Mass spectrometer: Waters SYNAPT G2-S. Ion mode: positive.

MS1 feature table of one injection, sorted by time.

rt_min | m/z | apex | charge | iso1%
12.66 | 570.459 | 3.5e2 | - | -
12.66 | 665.386 | 3.5e2 | - | -
12.66 | 703.504 | 3.4e2 | - | -
12.66 | 816.709 | 3.0e2 | - | -
12.66 | 149.024 | 3.0e2 | - | -
12.66 | 872.766 | 2.9e2 | - | -
12.68 | 817.666 | 8.6e2 | 1 | 45
12.68 | 689.483 | 6.8e2 | - | -
12.68 | 780.592 | 6.6e2 | 2 | 74
12.68 | 850.777 | 6.1e2 | 1 | 75
12.68 | 702.534 | 4.4e2 | - | -
12.68 | 855.683 | 4.3e2 | - | -
12.68 | 610.183 | 4.2e2 | - | -
12.68 | 845.678 | 4.1e2 | - | -
12.68 | 799.672 | 3.6e2 | - | -
12.68 | 871.724 | 3.5e2 | - | -
12.68 | 269.096 | 3.1e2 | - | -
12.70 | 900.789 | 4.3e2 | - | -
12.70 | 701.527 | 3.1e2 | - | -
12.71 | 489.209 | 7.9e2 | - | -
12.71 | 895.722 | 3.4e2 | - | -
12.71 | 689.534 | 3.1e2 | - | -
12.73 | 803.654 | 3.9e2 | - | -
12.73 | 787.581 | 3.4e2 | - | -
12.73 | 835.753 | 3.1e2 | - | -
12.73 | 672.539 | 3.0e2 | - | -
12.73 | 783.605 | 2.9e2 | - | -
12.75 | 304.300 | 8.0e2 | - | -
12.75 | 357.212 | 6.6e2 | - | -
12.75 | 817.656 | 3.8e2 | - | -
12.75 | 832.695 | 3.1e2 | - | -
12.75 | 944.739 | 2.9e2 | - | -
12.77 | 215.126 | 4.0e2 | - | -
12.77 | 395.206 | 3.9e2 | - | -
12.78 | 462.291 | 5.2e2 | - | -
12.78 | 738.572 | 5.2e2 | 1 | 52
12.78 | 869.703 | 4.3e2 | - | -
12.78 | 1084.806 | 4.2e2 | 1 | 63
12.78 | 761.573 | 3.9e2 | - | -
12.78 | 774.567 | 3.7e2 | - | -
